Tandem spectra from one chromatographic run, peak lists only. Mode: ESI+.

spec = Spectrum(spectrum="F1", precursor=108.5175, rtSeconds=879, ms2=[(87.0071, 11), (88.0036, 16), (92.9457, 5), (96.0115, 9), (97.0095, 44), (98.0137, 100), (98.1028, 4), (99.0167, 10), (101.0117, 5), (106.0133, 9), (107.0165, 18)])

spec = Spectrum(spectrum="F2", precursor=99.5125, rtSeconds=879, ms2=[(88.0043, 31), (89.0023, 8), (96.0092, 5), (97.0100, 100), (98.0106, 9)])

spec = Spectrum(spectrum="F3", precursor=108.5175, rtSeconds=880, ms2=[(74.9423, 9), (82.9991, 7), (86.0071, 18), (87.0045, 75), (88.0073, 5), (95.0319, 22), (96.0110, 14), (97.0108, 53), (97.9932, 6), (98.0134, 100), (99.0114, 7), (100.0241, 6), (104.0159, 8), (104.0408, 7), (105.0004, 15), (106.0059, 9), (106.9922, 12)])

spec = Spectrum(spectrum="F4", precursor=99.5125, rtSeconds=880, ms2=[(87.0042, 7), (88.0049, 23), (96.0102, 6), (97.0095, 100), (98.0078, 12)])

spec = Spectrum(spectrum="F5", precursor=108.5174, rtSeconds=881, ms2=[(77.9987, 19), (85.0078, 10), (86.0061, 14), (86.9485, 10), (87.0039, 100), (95.0142, 31), (95.0313, 11), (96.0093, 94), (97.0325, 14), (97.1075, 7), (98.0129, 83), (99.0128, 20), (99.9473, 8), (100.0287, 7), (105.0163, 15), (106.0160, 12), (106.9808, 8), (107.0170, 11)])

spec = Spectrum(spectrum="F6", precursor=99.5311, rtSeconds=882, ms2=[(78.9980, 3), (87.0056, 9), (88.0054, 19), (88.0211, 7), (88.9890, 3), (89.0033, 5), (90.9420, 3), (96.0078, 10), (97.0100, 100), (98.0075, 10)])

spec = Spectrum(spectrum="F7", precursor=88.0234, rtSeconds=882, ms2=[(77.9989, 41), (83.7119, 53), (85.5192, 33), (86.0089, 100), (86.5054, 37)])

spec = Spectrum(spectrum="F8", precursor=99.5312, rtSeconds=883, ms2=[(79.0177, 10), (87.0040, 45), (88.0052, 67), (89.0015, 5), (90.9509, 5), (90.9718, 4), (96.0096, 60), (97.0105, 100), (97.0288, 25), (98.0083, 18)])

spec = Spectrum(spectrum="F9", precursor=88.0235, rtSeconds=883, ms2=[(79.0183, 100), (86.0074, 72)])

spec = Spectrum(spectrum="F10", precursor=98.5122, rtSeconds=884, ms2=[(78.0016, 4), (79.0158, 3), (82.9941, 4), (86.0066, 8), (86.9076, 3), (87.0042, 82), (88.0060, 7), (88.0228, 3), (90.9507, 6), (95.0132, 4), (96.0096, 100), (97.0106, 15)])

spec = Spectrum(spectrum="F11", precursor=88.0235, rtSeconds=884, ms2=[(74.9344, 24), (77.9986, 100), (86.0060, 52)])

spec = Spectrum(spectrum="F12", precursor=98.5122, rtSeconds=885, ms2=[(78.0001, 8), (86.0038, 5), (87.0047, 85), (90.9482, 10), (96.0099, 100), (97.0081, 6)])

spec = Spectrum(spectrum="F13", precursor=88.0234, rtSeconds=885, ms2=[(78.0025, 88), (78.0321, 63), (82.9977, 48), (86.0043, 100)])

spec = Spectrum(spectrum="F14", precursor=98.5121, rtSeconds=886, ms2=[(86.0067, 4), (87.0042, 100), (88.0042, 4), (95.0108, 4), (96.0094, 84), (97.0117, 5)])

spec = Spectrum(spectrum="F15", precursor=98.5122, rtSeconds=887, ms2=[(77.9998, 6), (87.0045, 92), (88.0069, 4), (90.9466, 4), (96.0091, 100)])

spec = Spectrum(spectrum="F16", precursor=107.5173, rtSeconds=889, ms2=[(77.0026, 6), (78.9066, 7), (85.9761, 8), (86.0079, 100), (86.1070, 4), (87.0045, 34), (94.9882, 4), (95.0128, 41), (96.0050, 7), (97.0095, 8), (97.9518, 7), (98.0128, 7), (104.0368, 8)])

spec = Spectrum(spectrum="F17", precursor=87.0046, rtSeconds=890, ms2=[(77.0032, 100)])

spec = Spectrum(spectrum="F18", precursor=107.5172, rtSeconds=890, ms2=[(77.0010, 13), (78.9958, 7), (79.0534, 9), (86.0067, 100), (88.0234, 8), (89.9467, 6), (95.0118, 28), (96.0080, 43), (97.0009, 8), (97.9524, 14), (99.0400, 8), (104.0160, 10)])

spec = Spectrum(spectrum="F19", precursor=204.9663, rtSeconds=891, ms2=[(96.9710, 12), (114.9733, 16), (128.9492, 23), (146.9640, 16), (148.1246, 15), (153.9792, 11), (154.9709, 12), (160.0188, 39), (165.0745, 17), (170.0423, 23), (172.0035, 18), (176.0113, 13), (180.9521, 11), (183.0323, 20), (185.0594, 25), (186.9583, 17), (192.0360, 100), (192.9922, 12)])

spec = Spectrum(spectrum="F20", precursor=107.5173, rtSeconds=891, ms2=[(85.9460, 4), (86.0066, 100), (86.9908, 17), (87.0029, 11), (88.9492, 5), (94.9551, 6), (94.9937, 10), (95.0122, 78), (95.0479, 3), (95.9973, 8), (97.0071, 20), (98.0154, 7), (99.9188, 3), (104.0151, 16), (106.0135, 3)])

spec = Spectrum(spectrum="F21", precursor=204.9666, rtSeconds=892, ms2=[(128.9502, 26), (142.9848, 12), (148.1306, 12), (159.0491, 16), (160.0176, 34), (172.0268, 42), (175.0349, 13), (178.0509, 12), (181.0293, 19), (181.9521, 35), (183.0784, 11), (185.0605, 58), (186.9492, 12), (191.0550, 13), (192.0370, 100), (193.0572, 12), (199.9365, 14), (204.9680, 24)])

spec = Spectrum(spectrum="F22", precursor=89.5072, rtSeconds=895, ms2=[(86.0074, 6), (87.0045, 100)])

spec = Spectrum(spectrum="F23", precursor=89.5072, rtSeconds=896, ms2=[(77.9991, 6), (86.0076, 7), (87.0044, 100)])

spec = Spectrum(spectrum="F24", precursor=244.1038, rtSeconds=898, ms2=[(77.0401, 43), (103.0567, 24), (131.0508, 44), (144.0538, 27), (155.0569, 22), (169.0568, 27), (171.0423, 45), (185.0614, 40), (187.0401, 28), (189.0555, 100), (194.9895, 25), (201.0503, 69), (213.0582, 25), (215.0733, 22), (228.0750, 37), (229.0240, 24), (240.1796, 22), (244.1041, 24)])

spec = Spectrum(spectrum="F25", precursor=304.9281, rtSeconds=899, ms2=[(125.8660, 9), (128.0682, 11), (180.8798, 12), (189.9072, 19), (195.8725, 12), (204.8509, 11), (213.8877, 17), (235.8678, 9), (242.9571, 12), (253.8805, 32), (259.0979, 12), (262.1039, 15), (263.9081, 100), (264.1783, 11), (264.8965, 17), (274.9127, 14), (276.9031, 31), (281.9166, 52)])

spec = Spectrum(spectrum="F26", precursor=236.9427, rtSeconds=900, ms2=[(165.9043, 12), (166.9283, 13), (167.9165, 23), (169.9331, 62), (183.9117, 13), (186.9366, 37), (195.9126, 20), (201.9187, 23), (203.9362, 16), (204.9452, 28), (211.9267, 21), (213.9198, 100), (214.9218, 26), (215.9366, 13), (216.0263, 12), (217.9545, 15), (219.2065, 12), (231.9313, 87)])

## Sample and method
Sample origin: Citrus sinensis
Acquired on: maXis 4G
Preparation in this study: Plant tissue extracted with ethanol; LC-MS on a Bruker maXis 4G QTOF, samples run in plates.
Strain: Parson Brown
Material: Roots
Genotype: rootstock: Sour Orange
Hlb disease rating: 3.5
Health: Sick
Study: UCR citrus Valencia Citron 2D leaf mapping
